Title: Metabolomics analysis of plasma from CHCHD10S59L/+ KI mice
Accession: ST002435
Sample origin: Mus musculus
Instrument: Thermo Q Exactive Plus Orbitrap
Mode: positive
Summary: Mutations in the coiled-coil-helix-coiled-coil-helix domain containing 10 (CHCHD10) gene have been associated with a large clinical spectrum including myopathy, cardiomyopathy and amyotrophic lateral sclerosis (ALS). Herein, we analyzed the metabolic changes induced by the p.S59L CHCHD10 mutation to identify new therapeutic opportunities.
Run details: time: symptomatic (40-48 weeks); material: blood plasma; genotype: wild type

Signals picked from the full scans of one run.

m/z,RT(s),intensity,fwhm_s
123.117,76,3.7e6,5
139.112,76,2.9e6,5
350.328,76,2.6e6,5
310.275,76,2.4e6,3
414.323,76,2.2e6,3
251.238,76,8.7e6,3
233.227,76,9.4e6,3
183.138,76,4.3e6,3
395.357,76,2.0e6,2
277.101,77,1.0e7,3
200.201,77,6.5e6,3
282.244,77,4.6e6,2
278.249,77,2.6e7,5
270.243,77,1.8e7,3
377.327,77,5.0e6,3
247.101,77,2.2e6,3
394.354,77,8.4e6,3
341.317,77,8.4e6,3
380.338,77,3.2e6,3
253.217,77,1.9e6,3
310.238,78,9.2e7,4
293.212,78,1.6e7,4
292.228,78,6.9e7,3
435.396,78,1.7e7,3
279.252,78,5.4e6,4
363.311,78,2.9e6,2
254.212,78,8.5e6,3
275.202,78,4.6e6,5
332.221,78,2.8e6,4
343.333,78,2.7e6,3
291.217,78,2.0e6,2
251.103,78,5.4e6,3
458.349,78,4.5e6,2
355.296,78,3.0e6,4
228.196,79,3.0e7,2
254.248,79,5.7e6,3
409.380,79,4.9e6,3
242.212,79,3.5e6,3
240.196,79,5.0e6,2
193.159,79,3.9e6,3
211.170,79,3.1e6,2
196.170,79,2.4e6,6
312.254,79,2.3e7,6
328.249,79,3.8e6,4
391.179,79,3.5e6,3
344.244,79,1.8e6,5
294.244,79,1.2e8,6
314.270,79,2.2e7,3
276.233,79,1.5e7,3
277.217,79,1.3e7,6
438.380,79,9.7e6,3
357.312,79,3.3e6,3
334.236,79,3.1e6,3
259.206,79,2.6e6,2
144.139,80,7.0e6,2
214.181,80,6.8e6,3
393.195,80,4.9e6,3
347.223,80,2.0e6,2
203.140,80,1.9e6,2
226.181,80,2.8e7,2
245.150,80,1.0e7,2
244.191,80,9.3e6,2
254.095,80,2.1e6,2
326.233,80,5.7e6,4
180.175,80,2.2e6,2
200.165,80,3.1e7,2
212.165,80,2.1e7,3
183.138,80,5.8e6,2
424.365,80,4.7e6,2
306.207,80,2.7e6,4
449.375,80,2.6e6,3
316.285,81,4.4e6,2
324.218,81,2.6e6,5
195.138,81,4.5e6,4
183.150,81,2.1e6,2
138.128,81,2.0e6,2
439.391,81,5.2e6,2
502.375,81,4.5e6,2
169.123,81,3.3e6,2
268.228,81,2.8e6,3
209.118,81,1.9e6,3
210.149,82,3.6e7,2
228.160,82,2.9e7,2
182.154,82,2.8e7,2
186.149,82,1.6e7,2
135.117,82,1.5e7,2
202.144,82,1.3e7,2
147.117,82,1.1e7,2
165.128,82,1.1e7,2
181.123,82,1.0e7,2
199.144,82,1.0e7,2
181.026,82,6.9e6,2
226.144,82,5.1e6,3
163.112,82,4.9e6,2
123.117,82,4.2e6,2
145.102,82,2.3e6,3
151.112,82,2.2e6,11
250.142,82,2.1e6,2
193.123,82,1.9e6,5
198.149,82,5.7e7,2
216.160,82,6.7e6,2
152.144,82,4.4e6,2
153.128,82,4.1e6,2
170.154,82,3.4e6,2
196.134,82,2.5e6,3
168.139,82,1.9e6,3
207.160,82,8.0e6,2
482.406,82,5.6e6,2
194.115,82,3.0e6,2
155.107,83,1.7e8,2
137.096,83,1.7e7,2
119.086,83,1.3e7,3
127.112,83,4.7e6,2
71.050,83,2.6e6,2
191.107,83,2.1e6,4
172.133,83,4.4e8,2
109.102,83,1.9e8,2
173.118,83,3.7e7,2
67.055,83,2.2e7,2
174.055,83,1.2e7,2
154.123,83,4.7e6,3
111.081,83,4.2e6,3
91.055,83,3.7e6,3
468.391,83,2.9e6,2
118.066,83,1.8e7,3
171.150,83,8.8e6,2
184.134,83,7.3e6,2
93.071,83,4.2e6,3
83.086,83,3.9e6,2
526.433,83,3.5e6,2
330.265,83,2.1e6,3
170.118,83,3.9e8,2
188.129,83,7.4e7,2
142.123,83,7.0e7,2
124.113,83,5.9e7,2
95.086,83,3.3e7,3
353.281,83,2.4e7,2
153.091,83,2.4e7,2
125.097,83,2.4e7,2
107.086,83,2.2e7,2
152.107,83,2.0e7,3
135.081,83,1.5e7,2
297.255,83,1.4e7,2
381.312,83,1.3e7,2
210.111,83,8.8e6,5
117.070,83,4.6e6,3
171.102,83,3.8e6,2
79.055,83,3.6e6,2
97.102,83,3.4e6,3
367.297,83,2.8e6,2
556.443,83,2.3e6,2
280.228,83,2.3e6,2
355.260,83,1.9e6,3
158.118,84,4.4e7,3
141.091,84,1.8e7,3
339.265,84,1.4e7,2
365.281,84,1.1e7,2
530.316,84,7.7e6,2
123.081,84,3.1e6,3
351.265,84,2.9e6,2
546.401,84,2.8e6,2
512.417,84,2.5e6,2
251.186,84,2.4e6,3
590.428,84,2.2e6,2
100.113,84,1.9e6,2
369.276,84,1.9e6,3
327.265,84,1.8e6,2
308.223,84,2.1e7,3
290.212,84,9.7e6,3
273.186,84,5.4e6,3
291.196,84,3.9e6,3
367.260,84,2.2e6,2
159.102,84,1.9e6,3
325.249,84,5.5e8,3
347.231,84,4.1e7,2
341.244,84,2.6e7,4
363.205,84,5.7e6,2
272.202,84,3.3e6,3
262.217,84,2.6e6,2
223.053,84,2.4e6,4
240.079,84,5.8e6,4
494.408,84,2.0e6,2
313.250,85,2.2e6,3
339.229,85,2.8e7,13
363.226,85,2.1e6,5
182.986,85,2.0e6,15
311.234,86,7.8e7,5
294.207,86,2.8e6,5
333.216,86,5.5e6,6
81.071,86,3.5e6,1
144.102,86,3.2e6,6
283.283,86,8.7e6,1
146.060,86,3.5e6,6
284.296,86,2.9e6,1
478.365,86,2.2e6,3
156.102,87,5.2e6,8
361.211,87,2.3e6,7
325.213,88,2.8e6,3
327.229,88,1.6e7,12
309.218,88,3.2e6,12
